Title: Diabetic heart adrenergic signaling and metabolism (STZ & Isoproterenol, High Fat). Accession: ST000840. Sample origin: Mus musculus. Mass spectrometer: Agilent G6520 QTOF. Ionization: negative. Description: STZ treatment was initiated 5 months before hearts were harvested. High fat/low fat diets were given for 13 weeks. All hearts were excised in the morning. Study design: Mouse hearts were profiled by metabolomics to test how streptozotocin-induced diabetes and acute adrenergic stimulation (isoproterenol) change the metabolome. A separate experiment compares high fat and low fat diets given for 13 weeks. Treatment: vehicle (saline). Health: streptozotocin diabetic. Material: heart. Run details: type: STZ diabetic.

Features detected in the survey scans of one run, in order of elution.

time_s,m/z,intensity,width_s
601,114.013,2.5e3,28
601,314.795,9.7e2,20
601,574.475,8.3e2,41
601,177.030,8.2e2,11
602,316.793,1.2e3,22
603,326.097,1.2e3,22
603,152.929,1.0e3,30
603,260.832,9.0e2,26
604,180.995,1.0e3,17
604,668.553,8.6e2,30
605,628.520,2.6e3,86
605,769.488,1.1e3,12
605,301.048,8.3e2,10
606,113.029,3.3e3,25
606,214.023,2.5e3,4
606,857.491,1.6e3,37
606,519.091,9.4e2,34
606,152.926,8.6e2,16
607,250.823,1.9e3,19
607,299.868,8.5e2,15
608,806.482,1.3e3,22
608,630.520,1.1e3,89
608,256.226,1.1e3,11
608,359.820,8.7e2,21
609,110.065,1.7e3,30
609,635.187,1.2e3,35
609,239.912,9.9e2,24
609,252.820,9.0e2,23
610,357.825,1.7e3,26
610,890.518,1.0e3,33
610,197.799,8.9e2,12
610,132.040,8.7e2,21
611,819.555,1.4e3,235
611,297.869,9.6e2,23
612,214.032,2.9e3,12
612,805.478,1.7e3,23
612,137.028,1.3e3,30
612,748.743,8.2e2,6
613,235.028,3.5e3,16
613,765.516,1.5e3,16
613,721.477,1.1e3,25
614,150.878,3.6e3,28
614,421.209,2.3e3,36
614,797.507,2.1e3,27
614,271.992,9.9e2,10
614,360.110,9.2e2,11
614,209.013,8.6e2,5
615,154.872,1.3e3,23
615,325.019,1.2e3,21
615,355.827,1.1e3,31
615,345.077,9.8e2,16
616,773.505,4.2e3,29
616,884.505,1.5e3,55
616,851.465,1.2e3,27
616,249.025,1.0e3,9
617,152.875,3.7e3,27
617,860.508,1.9e3,26
617,135.022,1.8e3,13
617,132.911,1.1e3,33
617,198.946,8.4e2,14
618,764.488,4.5e3,175
618,94.919,4.5e3,30
618,215.023,2.2e3,20
618,210.831,1.6e3,18
618,357.823,1.4e3,13
618,208.835,1.2e3,18
618,852.479,1.0e3,29
618,209.016,1.0e3,8
618,991.922,8.2e2,45
619,833.493,3.1e3,29
619,928.490,3.0e3,23
619,326.746,2.2e3,13
619,765.525,1.7e3,12
619,502.614,1.5e3,18
619,701.457,1.5e3,18
619,231.051,1.2e3,4
620,820.443,3.3e3,34
620,247.029,2.3e3,25
620,822.444,1.9e3,33
620,959.944,1.5e3,99
620,446.652,1.3e3,9
620,768.509,1.2e3,27
620,163.016,9.1e2,13
620,212.828,8.9e2,19
620,769.499,8.3e2,12
621,232.108,4.1e3,9
621,395.085,3.9e3,16
621,846.479,2.1e3,7
621,794.525,1.8e3,32
621,821.459,1.8e3,38
621,986.448,1.7e3,22
621,328.742,1.7e3,16
621,444.656,1.7e3,15
621,984.447,1.5e3,21
621,504.612,1.3e3,16
621,806.469,1.2e3,14
621,367.228,1.2e3,19
621,562.567,1.0e3,15
621,807.461,9.6e2,21
621,335.072,9.5e2,6
621,651.435,9.5e2,20
621,174.072,8.6e2,13
622,871.535,4.8e3,33
622,926.491,3.9e3,22
622,441.115,3.5e3,72
622,195.033,2.8e3,17
622,699.453,2.7e3,18
622,258.909,2.2e3,15
622,649.438,1.9e3,16
622,272.784,1.7e3,17
622,208.923,1.4e3,12
622,336.079,1.4e3,8
622,560.570,1.3e3,12
622,442.660,1.2e3,17
622,312.897,1.1e3,6
622,1044.403,9.9e2,23
622,324.748,9.6e2,16
622,394.088,9.4e2,13
622,274.038,8.2e2,5
623,203.005,2.1e3,9
623,160.053,1.7e3,8
623,249.024,1.3e3,6
623,878.401,1.2e3,23
623,500.617,1.1e3,17
623,162.830,9.6e2,13
624,254.023,3.4e3,7
624,859.504,3.1e3,30
624,283.057,2.8e3,17
624,834.496,1.6e3,31
624,304.082,1.2e3,10
624,798.513,9.6e2,26
624,469.084,9.5e2,18
624,197.797,8.8e2,20
624,227.043,8.5e2,14
624,791.534,8.5e2,23
625,283.055,3.6e3,14
625,270.965,2.0e3,7
625,136.885,1.9e3,27
625,269.968,1.0e3,25
625,152.929,8.6e2,9
626,846.502,3.9e3,6
626,248.826,1.2e3,31
627,243.057,3.1e3,10
627,258.836,2.8e3,27
627,844.526,2.5e3,32
627,260.833,1.2e3,8
627,316.794,9.7e2,10
628,240.870,1.5e3,7
628,248.960,1.1e3,32
628,198.950,9.5e2,15
628,242.061,8.8e2,12
629,176.035,2.8e3,13
629,256.840,2.5e3,30
629,167.028,2.3e3,8
629,200.879,2.1e3,38
629,503.157,1.6e3,9
630,198.882,3.2e3,43
630,306.841,1.5e3,36
630,334.884,1.0e3,33
630,364.799,9.8e2,24
630,296.830,9.1e2,27
630,204.904,8.9e2,7
630,806.201,8.5e2,9
630,450.796,8.5e2,19
630,458.812,8.2e2,9
631,246.886,4.5e3,39
631,180.917,3.0e3,43
631,162.951,1.5e3,49
631,344.835,1.4e3,32
631,400.853,1.2e3,13
631,182.915,1.2e3,13
631,180.996,9.6e2,10
631,282.238,9.2e2,69
631,354.843,8.9e2,6
632,228.921,2.9e3,33
632,829.477,1.3e3,17
632,164.968,1.3e3,11
632,405.135,1.2e3,6
632,232.989,1.1e3,22
632,288.877,1.1e3,9
632,214.943,9.6e2,17
632,402.792,8.3e2,19
633,192.997,4.9e3,17
633,238.873,2.9e3,35
633,304.843,2.6e3,29
633,286.878,2.3e3,30
633,352.848,1.9e3,15
633,170.952,8.4e2,8
634,216.961,2.7e3,9
634,190.983,2.0e3,15
634,410.806,1.3e3,26
634,164.029,8.1e2,29
635,129.010,3.8e3,24
635,240.871,1.8e3,24
635,256.951,8.6e2,14
636,214.037,3.2e3,22
636,143.044,1.7e3,14
636,248.883,1.6e3,27
636,257.056,1.1e3,10
636,362.802,9.9e2,33
